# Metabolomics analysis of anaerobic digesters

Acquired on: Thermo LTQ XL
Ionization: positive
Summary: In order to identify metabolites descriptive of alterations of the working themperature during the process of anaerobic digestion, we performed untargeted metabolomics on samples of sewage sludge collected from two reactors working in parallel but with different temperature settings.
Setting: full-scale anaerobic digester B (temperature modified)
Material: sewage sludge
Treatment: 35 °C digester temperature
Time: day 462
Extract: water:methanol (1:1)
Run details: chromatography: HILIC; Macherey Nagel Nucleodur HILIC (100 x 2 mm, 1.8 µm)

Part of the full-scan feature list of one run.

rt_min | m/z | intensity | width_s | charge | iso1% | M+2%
6.98 | 388.254 | 9.9e3 | 12 | - | - | -
6.98 | 166.114 | 8.9e3 | 25 | - | - | -
6.98 | 419.277 | 8.1e3 | 22 | - | - | -
6.99 | 272.258 | 1.6e5 | 7 | 1 | 17 | 13
7.01 | 520.331 | 7.6e4 | 24 | 1 | 33 | -
7.01 | 274.281 | 5.1e4 | 16 | - | - | -
7.01 | 330.311 | 3.7e4 | 8 | - | - | -
7.01 | 541.261 | 1.7e4 | 28 | - | - | -
7.01 | 274.295 | 1.6e4 | 5 | - | - | -
7.01 | 274.208 | 1.4e4 | 13 | - | - | -
7.01 | 274.339 | 1.4e4 | 14 | - | - | -
7.01 | 260.221 | 1.3e4 | 13 | - | - | -
7.01 | 274.294 | 1.3e4 | 11 | - | - | -
7.02 | 165.109 | 8.7e4 | 21 | - | - | -
7.02 | 275.272 | 1.6e4 | 8 | - | - | -
7.02 | 245.149 | 8.6e3 | 15 | - | - | -
7.02 | 158.153 | 8.4e3 | 8 | - | - | -
7.04 | 368.425 | 2.2e5 | 8 | 1 | 23 | 3
7.04 | 316.295 | 3.9e4 | 7 | - | - | -
7.04 | 274.289 | 1.5e4 | 16 | - | - | -
7.04 | 326.067 | 1.3e4 | 14 | - | - | -
7.04 | 331.340 | 1.2e4 | 14 | - | - | -
7.04 | 590.597 | 1.2e4 | 9 | - | - | -
7.04 | 359.371 | 1.0e4 | 25 | - | - | -
7.04 | 104.992 | 1.0e4 | 25 | - | - | -
7.04 | 242.237 | 8.5e3 | 15 | - | - | -
7.05 | 79.989 | 2.2e5 | 17 | - | - | -
7.05 | 114.091 | 2.0e4 | 29 | - | - | -
7.05 | 286.121 | 1.2e4 | 26 | - | - | -
7.05 | 112.895 | 1.1e4 | 17 | - | - | -
7.05 | 263.096 | 8.5e3 | 7 | - | - | -
7.05 | 569.204 | 8.3e3 | 11 | - | - | -
7.07 | 242.284 | 3.4e5 | 14 | 1 | 12 | -
7.07 | 60.044 | 3.3e5 | 13 | - | - | -
7.07 | 74.096 | 9.9e4 | 205 | - | - | -
7.07 | 328.321 | 3.3e4 | 25 | - | - | -
7.07 | 536.327 | 2.3e4 | 16 | - | - | -
7.07 | 340.394 | 1.6e4 | 6 | - | - | -
7.08 | 284.099 | 3.0e5 | 17 | 1 | 9 | -
7.08 | 306.080 | 1.6e4 | 18 | - | - | -
7.08 | 124.087 | 1.3e4 | 19 | - | - | -
7.08 | 298.346 | 1.1e4 | 6 | - | - | -
7.10 | 318.300 | 2.4e5 | 13 | 1 | 16 | -
7.10 | 322.054 | 8.4e4 | 11 | 1 | 11 | 11
7.10 | 246.242 | 5.5e4 | 14 | 1 | 15 | -
7.10 | 330.336 | 4.5e4 | 24 | - | - | -
7.10 | 390.357 | 3.7e4 | 16 | 1 | 39 | -
7.10 | 358.368 | 3.4e4 | 21 | - | - | -
7.10 | 176.139 | 2.0e4 | 25 | - | - | -
7.10 | 518.316 | 1.8e4 | 22 | - | - | -
7.10 | 303.308 | 1.3e4 | 23 | - | - | -
7.10 | 399.358 | 8.0e3 | 12 | - | - | -
7.11 | 313.154 | 3.8e4 | 6 | - | - | -
7.11 | 81.988 | 1.3e4 | 26 | - | - | -
7.13 | 356.352 | 2.4e4 | 30 | - | - | -
7.13 | 312.362 | 1.2e4 | 5 | - | - | -
7.13 | 309.087 | 8.3e3 | 13 | - | - | -
7.14 | 118.086 | 5.1e4 | 32 | - | - | -
7.14 | 325.073 | 1.6e4 | 13 | - | - | -
7.14 | 326.067 | 1.3e4 | 21 | - | - | -
7.14 | 362.326 | 1.2e4 | 14 | - | - | -
7.16 | 165.109 | 1.6e5 | 8 | - | - | -
7.16 | 284.331 | 4.4e4 | 6 | 1 | 16 | -
7.16 | 429.318 | 1.3e4 | 16 | - | - | -
7.16 | 393.247 | 9.4e3 | 11 | - | - | -
7.17 | 164.106 | 3.6e4 | 7 | - | - | -
7.17 | 370.331 | 3.2e4 | 22 | 1 | 37 | -
7.17 | 344.167 | 3.2e4 | 17 | - | - | -
7.17 | 371.265 | 9.9e3 | 13 | - | - | -
7.17 | 164.140 | 8.5e3 | 28 | - | - | -
7.17 | 231.133 | 8.2e3 | 5 | - | - | -
7.19 | 302.305 | 6.7e4 | 26 | - | - | -
7.19 | 286.106 | 1.2e4 | 24 | - | - | -
7.19 | 225.134 | 1.2e4 | 14 | - | - | -
7.19 | 482.405 | 8.8e3 | 13 | - | - | -
7.19 | 95.060 | 8.7e3 | 17 | - | - | -
7.20 | 372.347 | 3.0e4 | 18 | 1 | 31 | -
7.20 | 170.128 | 1.3e4 | 15 | - | - | -
7.20 | 113.070 | 8.9e3 | 14 | - | - | -
7.20 | 158.153 | 8.2e3 | 8 | - | - | -
7.22 | 246.206 | 1.9e5 | 26 | - | - | -
7.22 | 262.201 | 1.9e4 | 15 | - | - | -
7.23 | 244.263 | 6.4e4 | 9 | 1 | 16 | -
7.23 | 564.358 | 5.8e4 | 21 | 1 | 32 | -
7.23 | 344.316 | 1.3e4 | 16 | - | - | -
7.23 | 256.300 | 9.5e3 | 6 | - | - | -
7.25 | 288.253 | 1.2e5 | 15 | 1 | 16 | -
7.25 | 218.211 | 5.2e4 | 14 | - | - | -
7.25 | 325.073 | 1.7e4 | 21 | - | - | -
7.26 | 260.258 | 1.9e4 | 5 | - | - | -
7.26 | 214.253 | 1.8e4 | 14 | - | - | -
7.26 | 228.268 | 1.5e4 | 13 | - | - | -
7.26 | 124.087 | 1.0e4 | 4 | - | - | -
7.26 | 278.211 | 8.4e3 | 14 | - | - | -
7.28 | 247.209 | 2.3e4 | 30 | - | - | -
7.29 | 112.050 | 2.3e4 | 4 | - | - | -
7.29 | 593.202 | 9.0e3 | 11 | - | - | -
7.31 | 580.353 | 1.7e4 | 18 | - | - | -
7.31 | 585.287 | 1.7e4 | 24 | - | - | -
7.32 | 200.237 | 3.3e4 | 8 | - | - | -
7.32 | 146.094 | 1.7e4 | 9 | - | - | -
7.32 | 60.063 | 1.0e4 | 26 | - | - | -
7.32 | 382.028 | 9.7e3 | 6 | - | - | -
7.34 | 112.895 | 1.2e4 | 21 | - | - | -
7.35 | 334.295 | 1.2e5 | 8 | 1 | 17 | -
7.35 | 378.239 | 2.8e4 | 10 | - | - | -
7.35 | 321.152 | 2.3e4 | 21 | - | - | -
7.35 | 360.737 | 2.1e4 | 8 | - | - | -
7.35 | 392.254 | 1.8e4 | 11 | - | - | -
7.35 | 302.268 | 1.4e4 | 6 | - | - | -
7.35 | 606.369 | 1.3e4 | 26 | - | - | -
7.37 | 60.044 | 3.5e5 | 11 | - | - | -
7.37 | 186.221 | 2.8e4 | 8 | - | - | -
7.37 | 359.221 | 1.7e4 | 17 | - | - | -
7.37 | 316.196 | 1.4e4 | 14 | - | - | -
7.37 | 562.342 | 1.2e4 | 27 | - | - | -
7.37 | 267.172 | 8.5e3 | 21 | - | - | -
7.38 | 118.086 | 2.7e4 | 5 | - | - | -
7.38 | 258.279 | 2.1e4 | 7 | - | - | -
7.38 | 288.117 | 1.8e4 | 16 | - | - | -
7.40 | 359.728 | 1.8e4 | 10 | - | - | -
7.40 | 502.373 | 1.2e4 | 14 | - | - | -
7.40 | 346.331 | 1.1e4 | 29 | - | - | -
7.43 | 376.226 | 2.3e4 | 18 | - | - | -
7.43 | 178.125 | 1.6e4 | 23 | - | - | -
7.43 | 613.339 | 1.3e4 | 7 | - | - | -
7.43 | 166.113 | 9.6e3 | 16 | - | - | -
7.44 | 629.314 | 1.8e4 | 12 | - | - | -
7.46 | 286.274 | 9.1e4 | 8 | 1 | 14 | -
7.46 | 608.384 | 5.3e4 | 21 | 1 | 31 | -
7.46 | 114.091 | 1.6e4 | 24 | - | - | -
7.46 | 303.141 | 1.4e4 | 26 | - | - | -
7.46 | 69.044 | 9.7e3 | 12 | - | - | -
7.47 | 359.240 | 3.7e4 | 5 | - | - | -
7.47 | 150.094 | 1.0e4 | 23 | - | - | -
7.48 | 501.785 | 1.0e4 | 20 | - | - | -
7.50 | 297.126 | 2.4e4 | 18 | - | - | -
7.50 | 274.237 | 2.0e4 | 17 | - | - | -
7.50 | 624.380 | 1.8e4 | 20 | - | - | -
7.50 | 345.188 | 1.2e4 | 16 | - | - | -
7.51 | 337.126 | 2.3e4 | 14 | - | - | -
7.51 | 164.127 | 1.0e4 | 20 | - | - | -
7.53 | 60.044 | 3.3e5 | 7 | - | - | -
7.53 | 279.170 | 1.9e5 | 20 | 1 | 13 | -
7.53 | 329.149 | 2.9e4 | 8 | - | - | -
7.53 | 390.357 | 2.7e4 | 16 | 1 | 35 | -
7.53 | 146.093 | 1.9e4 | 12 | - | - | -
7.53 | 114.091 | 1.6e4 | 28 | - | - | -
7.53 | 288.117 | 1.5e4 | 6 | - | - | -
7.53 | 199.180 | 1.4e4 | 12 | - | - | -
7.53 | 178.125 | 1.2e4 | 9 | - | - | -
7.53 | 212.086 | 1.2e4 | 26 | - | - | -
7.53 | 243.288 | 1.1e4 | 24 | - | - | -
7.53 | 120.966 | 1.1e4 | 26 | - | - | -
7.53 | 289.113 | 1.1e4 | 4 | - | - | -
7.53 | 164.120 | 1.1e4 | 6 | - | - | -
7.53 | 320.118 | 1.0e4 | 15 | - | - | -
7.53 | 164.098 | 9.3e3 | 7 | - | - | -
7.54 | 399.357 | 2.4e4 | 9 | - | - | -
7.56 | 340.760 | 3.0e4 | 10 | - | - | -
7.57 | 319.115 | 7.1e4 | 24 | - | - | -
7.57 | 360.737 | 4.9e4 | 10 | - | - | -
7.57 | 326.067 | 1.5e4 | 29 | - | - | -
7.57 | 286.127 | 9.4e3 | 22 | - | - | -
7.57 | 146.980 | 9.3e3 | 16 | - | - | -
7.59 | 673.340 | 1.8e4 | 16 | - | - | -
7.59 | 359.745 | 1.6e4 | 11 | - | - | -
7.60 | 717.467 | 3.5e5 | 12 | 1 | 35 | 7
7.60 | 298.186 | 7.3e4 | 23 | 1 | 15 | -
7.60 | 698.485 | 3.4e4 | 10 | 2 | 63 | -
7.60 | 359.741 | 2.6e4 | 5 | - | - | -
7.60 | 112.895 | 1.0e4 | 13 | - | - | -
7.62 | 340.259 | 1.2e5 | 7 | 2 | 51 | -
7.63 | 737.565 | 1.3e5 | 34 | 1 | 44 | 12
7.63 | 361.229 | 8.1e4 | 12 | 2 | 56 | -
7.63 | 652.411 | 4.4e4 | 19 | 1 | 37 | -
7.63 | 359.253 | 1.7e4 | 15 | - | - | -
7.63 | 350.207 | 1.7e4 | 22 | - | - | -
7.63 | 359.248 | 1.4e4 | 17 | - | - | -
7.63 | 66.150 | 1.2e4 | 51 | - | - | -
7.65 | 359.226 | 8.6e4 | 8 | 2 | 47 | -
7.65 | 358.270 | 5.8e4 | 14 | 1 | 28 | -
7.65 | 359.222 | 3.3e4 | 20 | 2 | 43 | -
7.65 | 502.288 | 1.5e4 | 15 | - | - | -
7.66 | 753.435 | 5.2e4 | 18 | 1 | 45 | 25
7.66 | 325.073 | 2.0e4 | 19 | - | - | -
7.66 | 228.232 | 1.6e4 | 8 | - | - | -
7.66 | 96.921 | 8.9e3 | 4 | - | - | -
7.68 | 123.091 | 2.2e5 | 46 | - | - | -
7.68 | 264.195 | 1.4e4 | 6 | - | - | -
7.68 | 261.160 | 8.6e3 | 17 | - | - | -
7.69 | 359.243 | 3.3e4 | 16 | - | - | -
7.69 | 501.785 | 1.5e4 | 17 | - | - | -
7.69 | 250.180 | 1.4e4 | 12 | - | - | -
7.69 | 197.164 | 1.2e4 | 14 | - | - | -
7.71 | 242.211 | 2.3e4 | 10 | - | - | -
7.71 | 105.042 | 8.4e3 | 6 | - | - | -
7.72 | 380.218 | 1.9e4 | 21 | - | - | -
7.72 | 262.201 | 1.8e4 | 25 | - | - | -
7.72 | 391.284 | 1.1e4 | 16 | - | - | -
7.72 | 398.002 | 9.5e3 | 12 | - | - | -
7.74 | 60.044 | 3.6e5 | 9 | - | - | -
7.74 | 79.989 | 2.7e5 | 31 | - | - | -
7.74 | 112.895 | 1.0e4 | 7 | - | - | -
7.74 | 679.490 | 9.6e3 | 5 | - | - | -
7.74 | 164.121 | 8.7e3 | 8 | - | - | -
7.75 | 64.015 | 1.9e5 | 42 | - | - | -
7.75 | 192.141 | 4.1e4 | 27 | - | - | -
7.75 | 318.181 | 4.1e4 | 8 | - | - | -
7.75 | 696.437 | 3.8e4 | 8 | 1 | 27 | -
7.75 | 359.243 | 2.0e4 | 5 | - | - | -
7.75 | 717.368 | 1.5e4 | 13 | - | - | -
7.75 | 343.295 | 1.5e4 | 12 | - | - | -
7.75 | 378.321 | 1.4e4 | 12 | - | - | -
7.75 | 449.276 | 9.2e3 | 12 | - | - | -
7.75 | 712.432 | 9.0e3 | 6 | - | - | -
7.77 | 394.233 | 1.1e4 | 8 | - | - | -
7.77 | 158.153 | 9.5e3 | 19 | - | - | -
7.78 | 288.117 | 1.8e4 | 35 | - | - | -
7.78 | 124.086 | 1.3e4 | 25 | - | - | -
7.78 | 260.222 | 1.2e4 | 28 | - | - | -
7.78 | 83.060 | 1.1e4 | 8 | - | - | -
7.78 | 145.097 | 8.2e3 | 11 | - | - | -
7.79 | 289.097 | 3.1e4 | 9 | 1 | 25 | -
7.81 | 380.254 | 2.3e4 | 11 | 1 | 34 | -
7.81 | 336.191 | 1.7e4 | 22 | - | - | -
7.81 | 482.404 | 9.1e3 | 6 | - | - | -
7.81 | 571.219 | 8.8e3 | 15 | - | - | -
7.82 | 165.109 | 2.7e5 | 12 | - | - | -
7.82 | 246.206 | 2.4e5 | 19 | 1 | 11 | -
7.82 | 155.154 | 4.1e4 | 12 | - | - | -
7.82 | 367.230 | 1.5e4 | 8 | - | - | -
7.82 | 411.726 | 1.1e4 | 27 | - | - | -
7.82 | 668.406 | 1.0e4 | 29 | - | - | -
7.84 | 192.141 | 5.3e4 | 17 | - | - | -
7.84 | 337.212 | 1.5e4 | 6 | - | - | -
7.84 | 309.099 | 8.7e3 | 12 | - | - | -
7.85 | 122.096 | 1.8e4 | 9 | - | - | -
7.85 | 111.091 | 1.2e4 | 10 | - | - | -
7.85 | 712.433 | 1.0e4 | 10 | - | - | -
7.87 | 165.109 | 3.0e5 | 5 | - | - | -
7.87 | 166.106 | 1.7e5 | 16 | - | - | -
7.87 | 161.107 | 7.7e4 | 5 | 1 | 9 | -
7.87 | 144.080 | 4.0e4 | 7 | - | - | -
7.87 | 286.121 | 3.1e4 | 22 | - | - | -
7.87 | 362.211 | 2.2e4 | 26 | - | - | -
7.87 | 178.133 | 1.3e4 | 5 | - | - | -
7.87 | 682.571 | 1.0e4 | 8 | - | - | -
7.87 | 96.922 | 9.8e3 | 9 | - | - | -
7.87 | 302.269 | 9.2e3 | 9 | - | - | -
7.87 | 69.044 | 9.1e3 | 5 | - | - | -
7.88 | 370.179 | 2.3e4 | 6 | - | - | -
7.88 | 389.713 | 1.4e4 | 13 | - | - | -
7.88 | 77.004 | 1.0e4 | 17 | - | - | -
7.88 | 364.223 | 1.0e4 | 8 | - | - | -
7.88 | 358.368 | 8.7e3 | 15 | - | - | -
7.90 | 740.464 | 1.5e4 | 19 | - | - | -
7.91 | 379.248 | 3.6e4 | 17 | - | - | -
7.91 | 166.113 | 1.7e4 | 5 | - | - | -
7.93 | 356.352 | 1.2e4 | 12 | - | - | -
7.93 | 304.165 | 8.8e3 | 8 | - | - | -
7.94 | 281.116 | 9.0e3 | 12 | - | - | -
7.96 | 344.254 | 7.7e4 | 20 | - | - | -
7.96 | 247.144 | 1.2e4 | 7 | - | - | -
7.97 | 265.154 | 7.5e4 | 8 | - | - | -
7.97 | 286.105 | 2.0e4 | 27 | - | - | -
7.97 | 225.134 | 1.0e4 | 21 | - | - | -
7.97 | 164.097 | 1.0e4 | 13 | - | - | -
7.99 | 79.989 | 3.2e5 | 15 | - | - | -
7.99 | 266.157 | 2.4e4 | 47 | - | - | -
7.99 | 281.098 | 1.2e4 | 10 | - | - | -
8.00 | 60.044 | 3.7e5 | 14 | - | - | -
8.00 | 401.262 | 4.4e4 | 9 | 2 | 53 | -
8.00 | 345.257 | 1.7e4 | 13 | - | - | -
8.00 | 313.121 | 9.5e3 | 15 | - | - | -
8.00 | 369.253 | 8.1e3 | 8 | - | - | -
8.02 | 160.108 | 3.0e4 | 7 | - | - | -
8.02 | 288.119 | 1.4e4 | 9 | - | - | -
8.02 | 445.302 | 1.3e4 | 21 | - | - | -
8.02 | 172.152 | 1.1e4 | 23 | - | - | -
8.02 | 81.044 | 1.0e4 | 14 | - | - | -
8.02 | 387.246 | 9.9e3 | 14 | - | - | -
8.03 | 423.275 | 4.9e4 | 17 | - | - | -
8.03 | 325.073 | 2.4e4 | 17 | - | - | -
8.03 | 165.107 | 1.7e4 | 28 | - | - | -
8.03 | 334.179 | 1.2e4 | 10 | - | - | -
8.03 | 260.222 | 8.1e3 | 8 | - | - | -
8.05 | 380.300 | 2.8e4 | 6 | - | - | -
8.05 | 390.765 | 2.3e4 | 10 | - | - | -
8.05 | 784.491 | 1.3e4 | 10 | - | - | -
8.05 | 296.168 | 1.3e4 | 17 | - | - | -
8.05 | 142.086 | 9.6e3 | 12 | - | - | -
8.06 | 165.109 | 3.5e5 | 9 | - | - | -
8.06 | 609.175 | 2.0e4 | 11 | - | - | -
8.06 | 530.292 | 1.8e4 | 14 | - | - | -
8.06 | 114.091 | 1.7e4 | 22 | - | - | -
8.06 | 300.290 | 1.3e4 | 6 | - | - | -
8.06 | 232.190 | 1.2e4 | 27 | - | - | -
8.08 | 267.134 | 3.5e4 | 13 | - | - | -
8.08 | 164.103 | 2.7e4 | 7 | - | - | -
8.08 | 95.060 | 1.0e4 | 17 | - | - | -
8.09 | 286.107 | 3.1e4 | 43 | - | - | -
8.09 | 267.170 | 2.7e4 | 7 | - | - | -
8.09 | 433.740 | 2.1e4 | 20 | - | - | -
8.09 | 423.776 | 2.0e4 | 16 | 2 | 54 | -
8.09 | 86.096 | 1.5e4 | 10 | - | - | -
8.09 | 429.307 | 1.5e4 | 21 | - | - | -
8.09 | 409.761 | 9.0e3 | 13 | - | - | -
8.11 | 263.142 | 1.3e5 | 17 | 1 | 10 | -
8.11 | 472.316 | 9.9e4 | 9 | 2 | 49 | -
8.11 | 453.343 | 4.6e4 | 9 | 2 | 59 | -
8.11 | 269.102 | 1.2e4 | 7 | - | - | -
8.11 | 199.180 | 1.2e4 | 34 | - | - | -
8.11 | 372.347 | 1.0e4 | 4 | - | - | -
8.11 | 189.032 | 9.7e3 | 23 | - | - | -
8.11 | 112.896 | 8.6e3 | 27 | - | - | -
8.11 | 304.248 | 8.5e3 | 8 | - | - | -
8.12 | 366.202 | 2.9e4 | 21 | - | - | -
8.12 | 180.138 | 2.5e4 | 5 | - | - | -
8.12 | 412.778 | 2.1e4 | 4 | 2 | 48 | -
8.12 | 289.112 | 1.3e4 | 27 | - | - | -
8.12 | 500.379 | 8.4e3 | 8 | - | - | -
8.14 | 402.314 | 2.4e4 | 8 | 2 | 52 | -
8.14 | 109.076 | 2.0e4 | 13 | - | - | -
8.14 | 393.213 | 1.4e4 | 4 | - | - | -
8.14 | 164.128 | 8.8e3 | 20 | - | - | -
8.15 | 165.109 | 3.3e5 | 5 | - | - | -
8.15 | 390.358 | 1.3e4 | 17 | - | - | -
8.15 | 164.139 | 9.2e3 | 5 | - | - | -
8.15 | 370.295 | 8.7e3 | 11 | - | - | -
8.17 | 60.044 | 3.7e5 | 6 | - | - | -
8.17 | 295.165 | 7.1e4 | 19 | - | - | -
8.17 | 263.178 | 9.5e3 | 11 | - | - | -
8.17 | 288.253 | 9.3e3 | 7 | - | - | -
8.18 | 138.091 | 6.5e4 | 5 | - | - | -
8.18 | 445.288 | 5.4e4 | 12 | - | - | -
8.18 | 121.065 | 1.9e4 | 4 | - | - | -
8.18 | 286.098 | 1.2e4 | 19 | - | - | -
8.18 | 286.128 | 1.2e4 | 47 | - | - | -
8.18 | 286.100 | 9.3e3 | 15 | - | - | -
8.20 | 424.326 | 2.8e4 | 8 | - | - | -
8.20 | 434.791 | 2.4e4 | 5 | - | - | -
8.20 | 146.093 | 2.1e4 | 5 | - | - | -
8.20 | 415.291 | 1.9e4 | 14 | - | - | -
8.20 | 455.753 | 1.7e4 | 10 | - | - | -
8.20 | 142.086 | 1.2e4 | 10 | - | - | -
8.20 | 146.980 | 8.8e3 | 15 | - | - | -
8.21 | 202.180 | 6.7e4 | 13 | 1 | 11 | -
8.21 | 192.141 | 5.3e4 | 18 | - | - | -
8.21 | 409.259 | 2.5e4 | 13 | - | - | -
8.21 | 109.076 | 1.9e4 | 10 | - | - | -
8.21 | 164.092 | 1.1e4 | 9 | - | - | -
8.21 | 286.130 | 8.5e3 | 6 | - | - | -
8.23 | 281.149 | 2.6e4 | 9 | - | - | -
8.23 | 166.113 | 2.0e4 | 19 | - | - | -
8.23 | 100.112 | 1.5e4 | 15 | - | - | -
8.23 | 355.024 | 1.2e4 | 12 | - | - | -
8.23 | 441.737 | 8.1e3 | 8 | - | - | -
8.24 | 333.042 | 1.5e5 | 18 | 1 | 8 | 11
8.24 | 316.223 | 5.3e4 | 11 | 1 | 22 | -
8.24 | 235.074 | 4.3e4 | 51 | - | - | -
8.24 | 446.340 | 2.6e4 | 8 | 2 | 47 | -
8.24 | 114.091 | 1.9e4 | 24 | - | - | -
8.24 | 200.139 | 1.5e4 | 28 | - | - | -
8.24 | 424.830 | 1.1e4 | 12 | - | - | -
8.24 | 232.144 | 1.1e4 | 8 | - | - | -
8.24 | 388.292 | 1.1e4 | 9 | - | - | -
8.24 | 158.153 | 1.0e4 | 19 | - | - | -
8.24 | 364.190 | 1.0e4 | 21 | - | - | -
8.24 | 354.179 | 8.7e3 | 4 | - | - | -
8.24 | 107.055 | 8.0e3 | 20 | - | - | -
8.26 | 350.069 | 7.4e4 | 17 | - | - | -
8.26 | 441.307 | 2.4e4 | 11 | - | - | -
8.26 | 431.273 | 2.3e4 | 18 | 2 | 55 | -
8.26 | 164.100 | 2.3e4 | 8 | - | - | -
8.26 | 102.074 | 2.2e4 | 13 | - | - | -
8.26 | 309.181 | 2.0e4 | 6 | - | - | -
8.26 | 288.117 | 1.7e4 | 7 | - | - | -
8.26 | 445.790 | 1.6e4 | 13 | - | - | -
8.26 | 155.154 | 1.1e4 | 15 | - | - | -
8.26 | 304.166 | 1.0e4 | 19 | - | - | -
8.26 | 111.091 | 9.4e3 | 27 | - | - | -
8.27 | 249.127 | 5.2e4 | 8 | - | - | -
8.27 | 150.094 | 1.6e4 | 17 | - | - | -
8.27 | 346.163 | 1.2e4 | 15 | - | - | -
8.29 | 237.123 | 9.3e4 | 11 | 1 | 13 | -
8.29 | 467.301 | 3.2e4 | 15 | - | - | -
8.29 | 456.805 | 1.7e4 | 9 | - | - | -
8.29 | 177.102 | 1.0e4 | 9 | - | - | -
8.30 | 60.044 | 3.2e5 | 7 | - | - | -
8.30 | 330.239 | 5.6e4 | 17 | 1 | 19 | -
8.30 | 376.321 | 3.2e4 | 7 | 1 | 37 | 29
8.30 | 478.817 | 2.2e4 | 7 | - | - | -
8.30 | 376.223 | 9.0e3 | 9 | - | - | -
8.30 | 227.175 | 8.5e3 | 19 | - | - | -
8.32 | 268.096 | 3.7e4 | 18 | 1 | 19 | -
8.32 | 346.233 | 3.3e4 | 21 | - | - | -
8.32 | 516.276 | 2.1e4 | 10 | - | - | -
8.32 | 146.094 | 1.8e4 | 7 | - | - | -
8.32 | 183.047 | 1.0e4 | 5 | - | - | -
